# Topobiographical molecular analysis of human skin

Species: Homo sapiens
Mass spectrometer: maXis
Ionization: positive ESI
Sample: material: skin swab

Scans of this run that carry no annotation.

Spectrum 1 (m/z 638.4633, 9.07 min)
peaks = {115.112: 9, 173.153: 25, 626.980: 16, 627.474: 17, 627.975: 9, 629.955: 9, 635.490: 87, 635.992: 94, 636.492: 39, 638.470: 100}

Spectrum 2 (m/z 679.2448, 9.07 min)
peaks = {283.261: 8, 337.104: 49, 338.106: 12, 365.136: 100, 366.139: 24, 367.141: 4, 383.140: 4, 439.204: 4, 663.453: 9, 664.452: 3}

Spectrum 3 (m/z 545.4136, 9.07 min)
peaks = {107.967: 6, 109.062: 6, 225.155: 7, 233.084: 6, 267.128: 6, 274.279: 7, 337.105: 12, 413.137: 6, 503.476: 6, 545.416: 100}

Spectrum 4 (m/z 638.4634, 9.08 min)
peaks = {115.110: 9, 173.153: 22, 269.718: 9, 626.978: 19, 627.477: 21, 627.983: 11, 635.489: 100, 635.991: 96, 636.492: 43, 638.467: 81}

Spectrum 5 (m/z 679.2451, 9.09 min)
peaks = {283.262: 7, 337.103: 58, 338.107: 7, 365.136: 100, 366.139: 21, 367.143: 4, 383.141: 4, 663.457: 7, 664.463: 4, 676.605: 5}

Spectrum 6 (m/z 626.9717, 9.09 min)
peaks = {115.114: 20, 173.153: 100, 175.132: 17, 231.195: 36, 269.716: 38, 270.223: 26, 272.698: 20, 623.809: 20, 625.125: 41, 626.977: 91}

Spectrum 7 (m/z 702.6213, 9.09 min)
peaks = {105.034: 7, 163.074: 14, 164.075: 8, 283.262: 22, 309.278: 43, 310.281: 12, 343.157: 11, 365.136: 100, 700.520: 8, 702.624: 32}

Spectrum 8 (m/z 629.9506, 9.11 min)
peaks = {115.113: 33, 173.153: 45, 231.195: 44, 269.720: 31, 283.263: 100, 298.739: 32, 327.764: 50, 626.976: 70, 627.478: 67, 627.977: 54}

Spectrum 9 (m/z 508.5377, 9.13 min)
peaks = {132.987: 8, 133.104: 8, 180.113: 8, 226.216: 9, 239.123: 10, 260.945: 11, 270.302: 11, 337.107: 17, 365.135: 12, 508.545: 100}

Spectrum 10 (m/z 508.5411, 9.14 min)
peaks = {127.075: 7, 155.069: 7, 177.110: 8, 256.262: 7, 284.296: 7, 292.193: 7, 337.100: 18, 437.277: 7, 463.043: 8, 508.544: 100}

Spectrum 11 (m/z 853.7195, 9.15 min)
peaks = {143.109: 10, 173.151: 15, 283.263: 100, 337.106: 9, 365.129: 9, 508.558: 8, 569.364: 9, 852.113: 10, 853.712: 18, 853.722: 45}

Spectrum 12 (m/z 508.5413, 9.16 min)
peaks = {93.066: 5, 179.113: 6, 210.107: 5, 256.261: 14, 284.291: 11, 326.332: 5, 337.110: 15, 338.101: 7, 485.813: 5, 508.544: 100}

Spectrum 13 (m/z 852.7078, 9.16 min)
peaks = {186.123: 11, 217.081: 13, 283.262: 87, 284.266: 41, 337.106: 16, 365.138: 16, 508.553: 16, 575.404: 13, 849.672: 22, 852.714: 100}

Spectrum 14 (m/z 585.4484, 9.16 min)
peaks = {148.932: 11, 233.175: 14, 269.722: 18, 317.184: 12, 337.098: 28, 365.129: 19, 411.358: 100, 412.363: 34, 580.749: 13, 582.467: 13}

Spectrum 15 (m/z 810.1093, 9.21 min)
peaks = {173.152: 17, 231.195: 14, 233.172: 13, 283.263: 89, 365.135: 34, 366.142: 15, 807.570: 22, 807.600: 16, 808.084: 16, 810.115: 100}

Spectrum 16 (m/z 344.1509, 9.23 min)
peaks = {105.032: 43, 106.036: 12, 107.967: 12, 125.081: 5, 163.074: 100, 164.076: 14, 211.169: 8, 247.283: 5, 261.108: 7, 262.882: 5}

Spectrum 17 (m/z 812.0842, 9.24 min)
peaks = {173.153: 23, 283.262: 78, 284.266: 35, 365.135: 52, 366.143: 25, 808.681: 29, 809.616: 100, 809.689: 32, 810.117: 81, 812.094: 95}

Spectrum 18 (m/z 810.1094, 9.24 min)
peaks = {115.112: 19, 117.090: 13, 173.153: 44, 176.136: 12, 283.262: 68, 284.268: 38, 311.289: 16, 365.135: 65, 807.532: 14, 810.111: 100}

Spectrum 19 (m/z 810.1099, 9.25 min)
peaks = {115.111: 13, 173.151: 16, 283.262: 55, 284.267: 22, 365.134: 47, 465.335: 11, 801.606: 12, 807.591: 11, 808.609: 14, 810.116: 100}

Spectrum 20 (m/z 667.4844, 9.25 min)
peaks = {117.091: 15, 173.154: 13, 298.733: 12, 365.133: 25, 656.002: 32, 656.501: 16, 664.510: 100, 665.011: 89, 665.514: 32, 667.486: 84}

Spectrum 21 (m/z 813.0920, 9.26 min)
peaks = {117.091: 16, 173.154: 27, 284.265: 14, 365.133: 69, 809.613: 82, 809.686: 19, 810.111: 100, 810.611: 72, 811.118: 24, 813.094: 45}

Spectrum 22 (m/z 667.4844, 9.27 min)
peaks = {117.091: 7, 173.151: 10, 269.719: 8, 365.132: 7, 655.995: 16, 656.497: 17, 664.512: 100, 665.011: 75, 665.514: 45, 667.490: 64}

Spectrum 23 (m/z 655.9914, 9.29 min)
peaks = {231.194: 23, 269.716: 32, 283.262: 27, 309.276: 41, 337.101: 51, 338.108: 89, 339.106: 36, 401.231: 48, 653.513: 32, 655.996: 100}

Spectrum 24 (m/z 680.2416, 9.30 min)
peaks = {243.096: 2, 283.262: 6, 337.103: 57, 338.106: 15, 339.108: 3, 365.134: 100, 366.138: 26, 367.143: 2, 678.522: 2}

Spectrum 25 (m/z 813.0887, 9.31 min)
peaks = {115.111: 18, 173.152: 23, 283.261: 30, 365.134: 47, 499.342: 14, 809.613: 91, 810.116: 100, 810.618: 55, 811.116: 20, 813.095: 62}

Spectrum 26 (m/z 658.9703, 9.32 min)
peaks = {115.111: 28, 173.150: 61, 174.154: 42, 231.197: 31, 270.220: 29, 309.277: 68, 655.995: 100, 656.496: 50, 656.993: 27, 658.979: 33}

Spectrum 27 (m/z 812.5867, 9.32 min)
peaks = {115.112: 12, 117.091: 7, 173.152: 13, 283.263: 11, 365.135: 15, 809.614: 74, 809.686: 8, 810.118: 100, 810.616: 29, 812.596: 56}

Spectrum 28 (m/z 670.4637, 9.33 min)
peaks = {115.112: 5, 173.153: 5, 231.196: 3, 243.173: 3, 658.974: 5, 666.987: 55, 667.489: 100, 667.989: 43, 668.492: 12, 670.468: 29}

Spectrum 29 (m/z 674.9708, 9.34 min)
peaks = {255.230: 3, 283.261: 14, 284.262: 6, 335.229: 3, 337.104: 46, 365.136: 100, 366.138: 5, 671.464: 6, 671.969: 3, 674.970: 8}

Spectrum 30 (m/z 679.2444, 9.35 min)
peaks = {283.263: 3, 337.103: 43, 338.107: 9, 365.135: 100, 366.137: 17, 367.140: 4}

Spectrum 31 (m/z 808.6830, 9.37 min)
peaks = {173.152: 55, 231.193: 28, 233.173: 27, 269.718: 40, 283.263: 83, 284.264: 29, 289.236: 24, 298.735: 32, 801.596: 27, 808.687: 100}

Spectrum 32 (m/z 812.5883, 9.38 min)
peaks = {115.112: 18, 173.154: 15, 283.263: 24, 284.269: 15, 365.133: 20, 808.685: 14, 809.613: 100, 810.119: 92, 810.621: 74, 812.597: 80}

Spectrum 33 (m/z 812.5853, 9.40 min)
peaks = {115.111: 14, 173.153: 23, 283.263: 29, 365.135: 100, 366.140: 17, 809.615: 89, 809.681: 14, 810.116: 95, 810.616: 47, 812.595: 86}

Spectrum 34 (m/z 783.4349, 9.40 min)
peaks = {231.142: 10, 250.203: 11, 255.230: 38, 256.194: 10, 293.153: 10, 337.105: 100, 338.108: 25, 351.219: 11, 371.275: 12, 781.592: 24}

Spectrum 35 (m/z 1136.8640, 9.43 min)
peaks = {109.104: 14, 157.104: 11, 162.913: 8, 309.278: 100, 310.288: 28, 311.285: 19, 344.902: 9, 365.139: 14, 1133.831: 9, 1136.867: 53}

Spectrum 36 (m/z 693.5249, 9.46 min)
peaks = {115.109: 8, 173.154: 8, 255.230: 6, 353.075: 6, 354.082: 8, 381.107: 24, 685.525: 8, 691.449: 6, 691.515: 7, 693.531: 100}

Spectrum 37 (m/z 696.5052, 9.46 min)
peaks = {173.155: 10, 175.131: 11, 283.264: 15, 365.130: 10, 381.105: 12, 685.527: 9, 693.529: 100, 694.032: 62, 694.533: 44, 696.511: 42}

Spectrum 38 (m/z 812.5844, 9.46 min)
peaks = {115.110: 20, 173.154: 21, 231.193: 12, 283.263: 27, 365.132: 11, 809.615: 97, 809.690: 11, 810.116: 100, 810.617: 63, 812.594: 90}

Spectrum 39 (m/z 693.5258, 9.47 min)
peaks = {173.152: 9, 231.194: 4, 353.078: 5, 381.109: 7, 685.013: 8, 685.514: 6, 686.024: 4, 688.000: 5, 690.639: 5, 693.528: 100}

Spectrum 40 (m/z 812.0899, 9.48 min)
peaks = {117.090: 12, 173.154: 24, 175.129: 8, 231.193: 8, 283.263: 23, 365.134: 9, 808.684: 14, 809.616: 81, 810.115: 100, 812.092: 77}

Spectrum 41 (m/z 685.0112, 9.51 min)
peaks = {173.152: 47, 298.742: 25, 337.100: 19, 365.132: 21, 366.138: 37, 367.140: 50, 368.142: 24, 683.167: 21, 683.500: 36, 685.016: 100}

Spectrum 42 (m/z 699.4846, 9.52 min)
peaks = {163.072: 7, 173.153: 8, 281.247: 6, 309.277: 15, 688.001: 5, 696.011: 56, 696.510: 100, 697.014: 66, 697.511: 17, 699.488: 29}

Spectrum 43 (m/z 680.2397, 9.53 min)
peaks = {173.150: 2, 233.169: 2, 337.103: 55, 338.107: 10, 339.108: 2, 365.134: 100, 366.139: 20, 367.140: 4, 678.505: 3}

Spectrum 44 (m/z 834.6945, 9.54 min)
peaks = {127.066: 9, 309.277: 100, 310.283: 14, 311.289: 9, 337.101: 36, 338.106: 12, 661.469: 9, 830.590: 10, 831.628: 12, 834.704: 73}

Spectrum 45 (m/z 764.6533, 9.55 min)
peaks = {231.198: 12, 283.262: 88, 284.266: 13, 309.213: 9, 310.280: 9, 311.292: 10, 727.629: 8, 745.769: 8, 762.653: 22, 764.659: 100}

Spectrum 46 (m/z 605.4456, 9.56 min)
peaks = {233.170: 20, 261.107: 29, 267.155: 59, 298.739: 19, 365.135: 100, 598.118: 21, 599.136: 20, 599.773: 27, 600.095: 28, 602.968: 19}

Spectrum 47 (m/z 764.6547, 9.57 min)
peaks = {117.089: 8, 243.176: 9, 283.260: 69, 284.267: 10, 307.261: 18, 311.284: 9, 365.137: 11, 761.568: 9, 762.639: 21, 764.660: 100}

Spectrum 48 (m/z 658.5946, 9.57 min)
peaks = {173.146: 16, 195.120: 15, 298.738: 14, 309.278: 100, 310.279: 29, 459.365: 43, 652.980: 13, 655.499: 12, 656.510: 13, 658.601: 40}

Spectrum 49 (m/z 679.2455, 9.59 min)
peaks = {283.261: 3, 337.104: 57, 338.108: 8, 365.135: 100, 366.138: 23, 367.140: 3}

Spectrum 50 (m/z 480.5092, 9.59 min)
peaks = {102.089: 8, 141.112: 19, 158.963: 7, 175.013: 7, 207.038: 9, 253.120: 7, 267.196: 8, 435.359: 8, 465.369: 8, 480.512: 100}

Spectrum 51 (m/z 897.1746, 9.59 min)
peaks = {117.093: 13, 173.152: 48, 231.198: 13, 233.175: 9, 283.262: 15, 309.277: 10, 337.106: 11, 585.459: 13, 894.644: 13, 897.176: 100}

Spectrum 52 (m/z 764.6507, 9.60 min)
peaks = {118.093: 8, 231.193: 8, 283.262: 78, 284.262: 24, 311.290: 11, 337.099: 12, 761.683: 10, 762.624: 8, 762.658: 8, 764.659: 100}

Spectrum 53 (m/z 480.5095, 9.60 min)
peaks = {121.102: 6, 134.014: 5, 141.113: 33, 228.229: 6, 256.262: 7, 267.882: 6, 271.012: 5, 353.096: 6, 365.881: 6, 480.512: 100}

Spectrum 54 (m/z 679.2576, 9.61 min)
peaks = {283.263: 3, 337.104: 53, 338.107: 11, 365.135: 100, 366.139: 21, 367.141: 4, 676.479: 3}

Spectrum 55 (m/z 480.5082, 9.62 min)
peaks = {141.113: 10, 186.188: 3, 227.883: 4, 254.260: 4, 256.259: 5, 337.101: 5, 435.365: 4, 463.401: 5, 478.351: 4, 480.513: 100}

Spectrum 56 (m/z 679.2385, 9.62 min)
peaks = {115.111: 2, 173.151: 2, 283.262: 5, 337.103: 63, 338.106: 12, 339.109: 3, 365.134: 100, 366.138: 31, 367.141: 5, 676.606: 4}

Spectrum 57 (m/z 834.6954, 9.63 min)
peaks = {298.739: 13, 307.255: 12, 309.279: 71, 310.279: 29, 365.132: 9, 576.941: 9, 832.583: 14, 832.624: 11, 832.688: 15, 834.701: 100}

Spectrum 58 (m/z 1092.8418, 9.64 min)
peaks = {179.146: 11, 199.114: 11, 251.122: 11, 291.711: 9, 309.279: 100, 310.276: 17, 547.179: 9, 588.421: 9, 772.538: 10, 1092.840: 62}

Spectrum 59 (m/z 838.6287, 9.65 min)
peaks = {117.091: 33, 173.154: 24, 227.202: 33, 233.176: 20, 309.276: 82, 310.280: 37, 365.135: 21, 834.701: 34, 835.704: 41, 838.637: 100}

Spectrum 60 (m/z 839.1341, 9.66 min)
peaks = {115.112: 30, 117.089: 33, 173.153: 45, 227.197: 28, 309.282: 58, 310.279: 26, 365.138: 37, 835.701: 40, 836.710: 38, 839.136: 100}

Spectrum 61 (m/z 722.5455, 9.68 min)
peaks = {117.092: 13, 173.154: 15, 283.261: 94, 284.265: 16, 337.105: 11, 381.107: 18, 716.514: 13, 718.500: 10, 720.634: 32, 722.548: 100}

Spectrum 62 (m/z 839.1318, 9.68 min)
peaks = {117.090: 27, 173.153: 27, 231.192: 16, 233.173: 22, 291.212: 18, 309.276: 25, 310.284: 22, 835.707: 39, 836.722: 22, 839.137: 100}

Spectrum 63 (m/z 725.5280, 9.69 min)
peaks = {233.176: 14, 337.107: 19, 365.133: 15, 381.107: 18, 722.333: 15, 722.552: 100, 722.654: 16, 723.053: 91, 723.553: 69, 725.531: 61}

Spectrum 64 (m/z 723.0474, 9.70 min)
peaks = {115.109: 8, 173.154: 16, 283.261: 37, 284.268: 10, 381.107: 25, 714.029: 8, 714.534: 11, 720.633: 39, 721.313: 18, 723.052: 100}

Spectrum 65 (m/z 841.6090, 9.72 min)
peaks = {115.111: 21, 173.153: 22, 227.198: 25, 231.192: 18, 347.278: 18, 365.136: 15, 838.634: 78, 839.139: 100, 839.642: 58, 841.617: 72}

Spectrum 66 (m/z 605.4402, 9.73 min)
peaks = {233.175: 16, 261.111: 16, 337.107: 15, 365.134: 100, 366.138: 21, 598.122: 25, 598.789: 20, 600.103: 17, 603.794: 16, 605.447: 62}

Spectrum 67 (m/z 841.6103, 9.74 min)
peaks = {115.111: 16, 173.154: 18, 227.199: 35, 231.194: 11, 297.273: 9, 298.738: 8, 838.633: 62, 839.135: 100, 839.645: 77, 841.613: 75}

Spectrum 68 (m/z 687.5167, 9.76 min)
peaks = {177.109: 19, 255.235: 11, 272.198: 11, 307.260: 16, 309.278: 100, 310.284: 20, 311.284: 16, 365.136: 12, 683.851: 12, 687.519: 54}

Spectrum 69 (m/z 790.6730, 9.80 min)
peaks = {125.097: 9, 151.107: 9, 309.275: 100, 310.282: 26, 311.294: 10, 337.104: 19, 365.137: 16, 788.540: 14, 788.643: 9, 790.675: 82}

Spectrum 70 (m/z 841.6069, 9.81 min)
peaks = {115.111: 15, 117.089: 9, 173.152: 21, 231.196: 13, 233.175: 7, 838.108: 9, 838.636: 100, 839.138: 85, 839.637: 53, 841.614: 70}

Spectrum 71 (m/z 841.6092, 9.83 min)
peaks = {115.111: 24, 173.152: 32, 175.131: 8, 231.195: 13, 233.170: 10, 283.261: 11, 838.639: 100, 839.137: 99, 839.641: 62, 841.613: 74}

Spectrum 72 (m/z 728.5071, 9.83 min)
peaks = {117.091: 8, 173.153: 15, 337.100: 9, 725.028: 89, 725.532: 100, 725.591: 21, 726.032: 48, 726.532: 44, 726.590: 20, 728.506: 37}

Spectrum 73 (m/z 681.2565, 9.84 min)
peaks = {243.098: 3, 337.103: 45, 338.104: 11, 339.108: 3, 365.136: 100, 366.138: 29, 367.141: 5}

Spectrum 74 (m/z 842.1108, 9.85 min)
peaks = {115.109: 19, 117.091: 15, 173.152: 39, 231.197: 16, 664.624: 15, 838.637: 100, 839.137: 78, 839.640: 70, 840.135: 51, 842.115: 42}

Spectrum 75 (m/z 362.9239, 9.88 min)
peaks = {105.033: 23, 105.985: 6, 106.035: 7, 135.040: 7, 163.074: 100, 164.078: 26, 226.950: 10, 297.900: 6, 343.152: 8, 344.158: 11}

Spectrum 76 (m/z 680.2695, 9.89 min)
peaks = {337.104: 49, 338.107: 10, 365.135: 100, 366.138: 21, 367.142: 2}

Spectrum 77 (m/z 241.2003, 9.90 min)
peaks = {102.095: 6, 115.079: 5, 163.073: 9, 207.084: 6, 209.152: 6, 211.916: 5, 220.907: 5, 231.055: 8, 232.929: 5, 241.202: 100}

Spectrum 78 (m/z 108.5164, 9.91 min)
peaks = {98.961: 100, 100.011: 64, 101.014: 54}

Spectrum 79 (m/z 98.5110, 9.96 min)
peaks = {89.010: 53, 90.007: 100, 95.951: 47}
